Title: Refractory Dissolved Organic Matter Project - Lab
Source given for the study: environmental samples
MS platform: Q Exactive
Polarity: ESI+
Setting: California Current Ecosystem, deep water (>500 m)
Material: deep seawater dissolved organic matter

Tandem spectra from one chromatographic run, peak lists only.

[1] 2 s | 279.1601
51.9892 18
146.8641 20
149.0231 100
167.0330 46
182.8405 25
186.1402 22
212.1932 21
221.0617 20
233.1158 34
261.1110 29
276.2731 23
279.1585 32

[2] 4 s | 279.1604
125.0654 13
149.0228 100
167.0325 37
181.9555 14
208.1246 13
219.1001 27
264.8257 15
273.0375 14
279.1588 34

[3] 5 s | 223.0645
63.9651 6
67.9318 6
86.0244 6
122.1240 6
155.0408 7
163.0741 15
163.1969 7
167.1059 6
177.0891 12
191.1093 7
206.2317 9
207.0312 7
220.7438 6
223.0622 100

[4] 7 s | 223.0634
52.0431 6
54.0533 6
55.0693 6
56.0039 6
59.0520 5
94.1158 6
98.0919 6
154.9808 6
163.0401 10
163.0749 8
182.8441 7
205.0854 10
205.1221 7
223.0621 100

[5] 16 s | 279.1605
52.0389 22
59.0042 23
60.0306 23
74.9526 26
114.8973 27
149.0229 100
167.0336 35
191.1062 44
219.1024 27
223.1304 24
233.1166 40
233.1508 25
244.0264 25
279.1624 55

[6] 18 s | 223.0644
51.0655 5
59.0492 6
77.0356 6
123.0311 8
126.1173 6
135.0805 10
163.0752 11
167.0705 7
205.0869 13
205.1207 7
207.0323 13
223.0618 100

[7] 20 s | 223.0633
73.8949 6
92.9425 7
100.1234 7
122.8362 6
135.0406 7
135.8878 7
163.0366 12
177.0904 10
181.0839 7
181.0986 7
195.0637 9
195.1147 7
207.0313 13
223.0624 100

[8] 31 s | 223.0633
84.9309 5
107.8698 7
114.8859 6
119.9099 6
119.9968 6
146.9285 6
181.0847 5
205.0849 8
205.1221 9
207.0313 7
212.7628 6
223.0619 100

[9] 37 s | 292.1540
274.1446 1
292.1559 100

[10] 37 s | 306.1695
305.1550 1
305.1902 1
305.2238 1
306.1011 4
306.1362 44
306.1727 100
306.2079 25

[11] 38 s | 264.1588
263.0876 1
264.0860 6
264.1213 57
264.1586 100
264.1949 22

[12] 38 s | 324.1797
130.0864 1
192.1379 1
292.1386 1
306.1377 1
324.1819 100

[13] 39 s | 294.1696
276.1207 1
276.1611 1
294.1711 100

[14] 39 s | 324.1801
261.1243 1
278.1402 1
279.1346 1
289.1197 1
293.1141 1
293.1495 1
306.1718 1
307.0946 1
307.1301 3
307.1668 1
308.1154 1
324.1814 100

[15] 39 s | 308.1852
277.1188 1
291.0991 1
291.1349 2
308.1862 100

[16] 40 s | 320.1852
319.1320 2
319.1684 7
319.2061 5
320.1139 4
320.1503 35
320.1859 100
320.2220 31

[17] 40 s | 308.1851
262.1041 1
276.1450 1
290.1050 1
290.1370 1
290.1797 1
308.1873 100

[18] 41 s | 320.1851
302.1058 1
302.1412 1
302.1764 1
320.1867 100

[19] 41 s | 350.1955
286.1095 1
290.1068 1
290.1410 1
304.0856 1
304.1216 2
318.1399 1
322.1292 1
332.0781 1
332.1170 3
332.1538 3
332.1886 2
333.1096 1
333.1463 1
350.1977 100

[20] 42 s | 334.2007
316.1210 1
316.1586 1
334.2025 100

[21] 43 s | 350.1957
304.1187 2
318.1349 1
332.0753 2
332.1147 4
332.1517 3
350.1953 100

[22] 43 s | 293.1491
204.1036 32
220.0975 26
222.1136 22
234.1141 28
244.1171 35
248.0895 71
248.1299 30
248.1662 22
258.1339 26
262.1078 55
262.1271 85
276.0894 68
276.1188 100
276.1667 65

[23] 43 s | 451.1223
241.7934 4
313.1114 4
343.1190 4
344.9181 4
359.1174 6
387.1172 8
389.0857 6
389.1310 9
391.1119 4
405.1288 10
415.1117 6
433.1154 23
433.1639 12
451.1249 100

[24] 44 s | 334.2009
316.1262 2
316.1573 1
334.2026 100

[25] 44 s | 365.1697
260.0924 21
302.1049 26
306.0964 17
320.0779 16
320.1159 39
321.1467 25
330.1003 25
348.0733 19
348.1110 100
348.1480 39
349.1028 18

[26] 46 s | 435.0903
68.8966 20
98.9838 100
123.0589 26
176.0014 23
179.1033 28
259.8466 24
282.9612 22
286.1035 25
319.1294 28
375.1169 38
389.1293 51
417.0861 61
417.1259 78

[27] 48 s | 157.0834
58.0100 2
75.9414 2
97.0280 3
105.9543 2
111.0437 2
115.0937 2
125.0227 2
129.0697 4
133.0072 5
139.0753 5
142.0773 7
147.0236 3
149.1932 2
157.0831 100

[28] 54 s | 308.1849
132.0655 2
146.0812 1
168.0658 1
180.0659 1
218.0799 1
230.1029 1
258.1333 2
262.1104 3
263.1042 2
276.1439 4
290.1249 2
291.1005 1
291.1357 1
308.1867 100

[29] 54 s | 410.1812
329.1089 26
337.1387 20
347.1223 39
349.1402 30
351.1193 31
365.0934 43
365.1357 42
366.1220 23
375.0784 25
375.1195 61
393.0838 56
393.1319 100
393.1696 25
394.1153 20

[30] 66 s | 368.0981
291.0976 11
305.1120 23
306.0963 17
309.1102 21
323.0887 13
323.1228 41
324.1089 19
333.1072 31
334.0928 14
337.1044 11
351.0814 21
351.1185 100
351.1553 27
352.1027 21

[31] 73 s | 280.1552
190.0862 1
206.0807 1
218.1176 1
220.0612 1
220.0977 1
234.0758 2
234.1110 2
248.0923 1
252.0873 1
262.0677 2
262.1047 4
262.1439 2
263.1041 2
280.1534 100

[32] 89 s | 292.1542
204.1015 1
218.0814 1
220.0969 1
232.0975 1
246.0769 1
246.1138 1
247.1092 1
248.1286 1
264.0859 1
274.0721 1
274.1049 3
274.1483 1
275.1047 1
292.1562 100

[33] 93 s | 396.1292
289.1183 14
290.1034 13
319.0900 16
333.1041 37
334.0926 17
335.1243 13
337.1031 19
337.1402 17
351.1192 51
361.1031 48
361.1418 18
362.0888 15
379.1119 100
379.1525 51

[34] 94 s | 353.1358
289.1155 4
290.1003 3
291.1329 4
293.1118 7
307.0919 8
307.1275 11
308.1121 4
317.1145 7
321.1070 4
335.0858 11
335.1227 32
335.1606 4
336.1032 6
353.1341 100

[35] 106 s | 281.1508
192.1009 1
219.1122 1
221.0921 1
235.1103 2
237.1243 1
239.1042 1
245.1279 2
249.0870 1
253.1172 1
263.0674 2
263.1028 4
263.1382 9
264.0859 2
281.1501 100

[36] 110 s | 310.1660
222.1129 9
247.1096 13
251.1035 16
265.1172 45
266.1016 18
267.1324 15
275.1029 12
276.0873 10
279.0969 10
293.0807 15
293.1143 100
293.1505 27
294.0985 28
294.1349 10

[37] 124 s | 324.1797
218.1161 7
262.1070 11
265.1178 16
279.1013 16
279.1335 27
280.1162 13
289.1189 11
290.1018 11
293.1134 10
307.0373 8
307.0930 26
307.1291 78
308.1101 18
324.1805 100

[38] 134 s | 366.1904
289.1161 9
293.1123 9
303.0977 9
303.1354 9
307.1283 14
321.1129 22
321.1399 21
331.1288 14
335.1219 15
349.1021 34
349.1396 63
349.1781 8
350.1241 11
366.1917 100

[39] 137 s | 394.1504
317.1130 14
331.1270 28
333.1438 11
335.1230 31
349.1024 15
349.1390 38
350.1243 13
351.1575 11
359.1228 24
363.1195 17
377.0964 17
377.1351 100
377.1725 25
378.1171 14

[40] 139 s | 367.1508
293.1142 4
303.1317 4
307.1308 6
321.1097 8
321.1460 9
322.1314 5
331.0918 3
331.1297 5
335.1263 6
349.1046 12
349.1417 25
349.1784 4
350.1260 4
367.1531 100

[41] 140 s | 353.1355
289.1142 6
290.1011 4
291.1327 4
293.1117 7
307.0912 4
307.1277 14
308.1110 4
317.1102 6
321.1074 7
335.0867 6
335.1229 38
335.1599 11
336.1068 8
353.1340 100

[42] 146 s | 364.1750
300.0882 2
300.1215 2
304.1216 3
318.0953 3
318.1373 4
319.1288 3
332.1186 2
336.1086 2
346.0936 5
346.1336 11
346.1697 3
347.1239 4
347.1610 2
364.1787 100

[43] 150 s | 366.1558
289.1180 15
303.1342 12
304.1167 12
307.1304 23
321.1097 25
321.1461 32
322.1305 17
331.1298 24
335.1263 29
349.1045 41
349.1416 100
349.1795 17
350.1255 17
366.1576 64

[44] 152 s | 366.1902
293.1135 4
303.1320 5
304.1181 4
307.1279 7
321.1085 8
321.1451 10
322.1273 5
331.1284 6
335.1239 9
349.1029 9
349.1402 32
349.1789 5
350.1212 5
366.1923 100

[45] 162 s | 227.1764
100.1115 67
209.1642 43
227.1746 100

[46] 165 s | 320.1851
178.0858 1
230.1161 1
246.1113 1
256.0956 1
260.0897 2
274.1053 2
274.1457 1
275.1398 1
292.1156 1
302.1021 4
302.1424 3
302.1776 1
303.1357 1
320.1876 100

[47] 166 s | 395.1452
317.1115 6
331.1270 11
332.1122 6
333.1461 7
335.1251 17
349.1407 21
351.1543 6
359.1190 12
359.1584 9
363.1204 13
363.1572 8
377.1358 50
377.1732 20
395.1406 100

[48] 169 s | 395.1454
317.1122 9
331.1287 12
332.1144 6
335.1253 16
345.1100 8
349.1407 23
359.1221 12
359.1577 8
363.1211 19
363.1577 9
377.1362 50
377.1736 23
378.1152 9
395.1422 100

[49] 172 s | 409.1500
331.1277 22
335.1215 18
345.1430 27
349.1009 12
349.1390 30
359.1226 27
363.1161 21
363.1582 34
364.1346 19
373.1388 27
377.1342 43
391.1042 39
391.1499 100
391.1895 19

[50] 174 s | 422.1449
345.1064 21
345.1418 23
349.1382 23
359.1264 28
359.1594 21
361.1347 22
363.1154 28
363.1580 27
377.1334 41
377.1771 24
387.1554 23
391.1511 38
405.1216 79
405.1694 100

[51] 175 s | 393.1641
319.1312 4
329.1089 3
329.1436 4
333.1086 4
333.1469 5
347.1240 8
347.1566 7
357.1441 4
361.1045 5
361.1428 6
375.1162 13
375.1579 20
376.1373 4
393.1683 100

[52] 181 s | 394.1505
317.1107 21
321.1086 18
321.1438 15
331.1247 20
333.1469 16
335.1230 41
345.1092 20
349.1397 53
359.1234 26
363.1196 46
363.1558 24
377.1332 100
377.1713 76
394.1497 31

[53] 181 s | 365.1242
301.1165 15
303.1348 19
305.1146 30
305.1507 19
319.1292 38
319.1673 23
320.1143 14
333.1096 38
333.1458 47
346.1318 24
346.1685 14
347.1322 87
347.1574 100
348.1453 16

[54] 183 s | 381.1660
304.1162 6
308.1134 5
318.1346 8
322.1291 7
336.1089 5
336.1452 10
346.1302 10
349.1396 6
350.1257 8
363.1561 9
364.1026 8
364.1410 25
364.1812 10
381.1699 100

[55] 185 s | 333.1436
270.1091 24
272.1281 15
274.1047 37
288.0886 21
288.1236 53
289.1183 16
302.1037 22
306.1338 35
316.0828 22
316.1193 98
316.1555 54
317.1133 22
317.1422 19
333.1451 100

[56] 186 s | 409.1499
331.1319 6
335.1257 5
345.1415 4
349.1349 7
359.1240 5
363.1550 9
365.1681 5
373.1380 5
377.1335 11
390.1545 4
391.1105 5
391.1492 22
391.1881 10
409.1529 100

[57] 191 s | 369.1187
292.1172 28
296.1120 29
306.0967 23
306.1326 35
310.1281 33
320.1129 26
324.1061 25
324.1435 38
334.0912 19
334.1290 36
338.1231 38
352.1016 40
352.1389 100
352.1750 31

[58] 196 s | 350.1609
277.1189 8
291.1346 16
301.1208 7
305.1148 10
305.1498 16
306.1313 8
319.1303 34
323.1642 8
332.1854 8
333.1095 16
333.1464 54
333.1853 13
334.1278 10
350.1617 100

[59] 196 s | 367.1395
293.1127 20
303.1265 22
307.1287 36
317.1141 13
321.1429 44
322.1268 15
331.1261 21
335.1232 52
335.1600 22
348.1456 20
349.0986 14
349.1393 100
349.1769 43
350.1231 18

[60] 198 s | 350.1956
258.1118 2
286.1083 2
290.1029 4
304.1188 5
304.1552 3
305.1492 2
314.1033 2
318.0944 2
318.1390 2
332.1145 8
332.1451 7
332.1871 4
333.1459 2
350.1968 100

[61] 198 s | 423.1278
126.0904 12
192.1010 9
345.1099 8
368.1824 9
377.1717 9
386.1957 12
387.1533 8
391.1455 18
404.1681 11
404.2129 20
405.1197 17
405.1639 18
405.2040 18
423.1277 100

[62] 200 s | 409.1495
335.1632 5
349.1405 7
359.1245 6
363.1555 12
377.1350 10
377.1731 6
391.1506 18
391.1905 11
409.1537 100

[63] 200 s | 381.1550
220.1322 58
320.1140 34
320.1495 39
321.1453 36
334.1288 51
335.1236 33
335.1621 44
348.1465 38
349.1386 45
362.1230 58
362.1620 71
362.1974 34
363.1555 100
363.1925 52

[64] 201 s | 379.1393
361.1391 100
361.1771 75

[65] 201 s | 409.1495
60.0553 19
243.1380 8
345.1464 6
349.1409 9
363.1586 10
373.1425 8
377.1311 13
391.1466 22
391.1944 14
409.1538 100

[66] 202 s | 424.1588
346.1295 35
347.1223 37
351.1562 44
361.1375 44
363.1499 34
364.1404 39
365.1349 58
379.1539 58
389.1702 37
393.1279 38
393.1682 53
406.1445 63
407.1405 96
407.1851 100

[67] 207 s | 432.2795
133.0849 100

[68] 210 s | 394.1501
349.1402 49
363.1570 58
377.1316 71
377.1727 100

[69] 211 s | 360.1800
359.1638 2
359.2025 2
360.1438 5
360.1831 100
360.2186 27

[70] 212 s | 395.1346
317.1502 5
335.1254 6
335.1619 9
345.1080 5
348.1430 6
349.1403 10
349.1775 6
350.1588 5
363.1150 7
363.1564 16
377.1339 15
377.1722 27
378.1554 5
395.1367 100

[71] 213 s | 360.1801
300.1269 1
314.1050 1
314.1432 3
316.1583 1
328.1273 1
332.1531 2
342.0998 1
342.1391 4
343.1297 1
360.1811 100

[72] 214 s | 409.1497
331.1284 4
332.1104 4
345.1430 7
349.1401 8
349.1781 3
359.1226 4
363.1545 7
373.1415 3
377.1290 10
377.1703 7
391.1058 4
391.1499 19
391.1949 11
409.1537 100

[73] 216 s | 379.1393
141.0259 30
291.3490 30
296.3491 32
308.2149 30
317.1761 28
333.1479 31
346.1281 45
346.1676 45
347.1239 47
347.1627 69
360.1441 44
360.1811 33
361.1402 94
361.1719 100

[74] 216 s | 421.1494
93.0085 3
111.8611 3
322.0200 3
343.1291 3
361.1435 6
361.1807 5
375.1575 7
389.1345 7
389.1731 9
392.2083 3
395.0924 3
403.1465 14
403.1897 9
421.1528 100

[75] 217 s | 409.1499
391.1481 12
391.1901 11
409.1560 100

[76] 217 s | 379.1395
347.1633 69
361.1774 100

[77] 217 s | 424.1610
347.1277 30
350.1638 27
351.1573 35
364.1759 40
365.1359 45
366.1223 56
379.1895 28
393.1693 67
406.1512 48
406.1871 42
407.1422 48
407.1866 74
407.2258 30
424.1599 100

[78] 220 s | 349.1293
243.0994 18
271.1060 15
285.1093 19
289.1172 39
289.1534 16
303.1301 54
304.1185 21
305.1495 17
317.1138 62
317.1500 39
321.1476 25
331.1282 100
331.1649 61
332.1454 15

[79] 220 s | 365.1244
291.1358 21
305.1154 28
305.1503 47
319.1667 21
321.1776 32
333.1099 25
333.1473 81
347.1248 44
347.1619 100
347.2013 28

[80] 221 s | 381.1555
320.1148 41
320.1487 38
320.1851 35
321.1457 60
334.1285 43
335.1591 47
348.1478 42
349.1399 50
349.1785 35
362.1238 49
362.1638 44
362.1979 38
363.1553 100
363.1964 52

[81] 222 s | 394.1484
377.1742 100

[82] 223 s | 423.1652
95.0295 4
333.8983 3
341.0307 3
345.1446 6
349.1414 6
361.1797 4
363.1536 6
376.1799 3
377.1346 7
378.1584 3
391.1519 10
405.1283 5
405.1694 9
423.1705 100

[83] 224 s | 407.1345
123.9924 3
182.8475 3
289.0654 3
316.2433 4
329.1141 4
347.1238 4
361.1415 5
361.1771 3
363.1925 4
375.1575 9
389.1349 6
389.1757 14
389.2146 5
407.1370 100

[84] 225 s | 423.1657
60.0554 5
91.9227 3
134.9946 3
276.0358 3
287.8891 3
363.1554 6
370.4232 3
381.1702 3
391.1514 8
404.1685 3
405.1176 4
405.1653 7
405.2038 5
423.1675 100

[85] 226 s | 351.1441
277.1203 23
287.1237 18
291.1341 51
305.1460 36
306.1299 18
309.1441 13
315.1243 14
319.1284 68
319.1640 14
323.1305 14
333.1062 15
333.1433 100
333.1817 27
334.1277 25

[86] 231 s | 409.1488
363.1559 9
409.1546 100

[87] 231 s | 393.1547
329.1442 23
333.1090 18
333.1456 47
343.1265 17
347.1619 48
348.1467 18
349.1295 22
349.2200 16
361.0987 16
361.1407 67
361.1785 27
375.1561 100
375.1956 69
376.1414 17

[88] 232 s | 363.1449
303.1351 66
317.1490 54
331.1303 81
331.1665 32
345.1455 100
345.1834 52

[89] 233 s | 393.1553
333.1447 33
347.1622 48
361.1406 66
361.1780 31
375.1558 100
375.1942 51

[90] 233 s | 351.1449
245.1135 16
277.1200 24
287.1303 23
288.1233 15
291.1339 39
301.1165 14
305.1483 36
306.1313 20
315.1262 19
319.1296 64
319.1666 20
333.1448 100
333.1832 26
334.1271 25

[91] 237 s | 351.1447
245.1152 21
277.1191 27
287.1250 32
291.1341 52
305.1489 42
306.1322 31
315.1212 21
319.1302 80
319.1670 23
323.1328 19
323.1593 19
333.1440 100
333.1823 28
334.1302 31
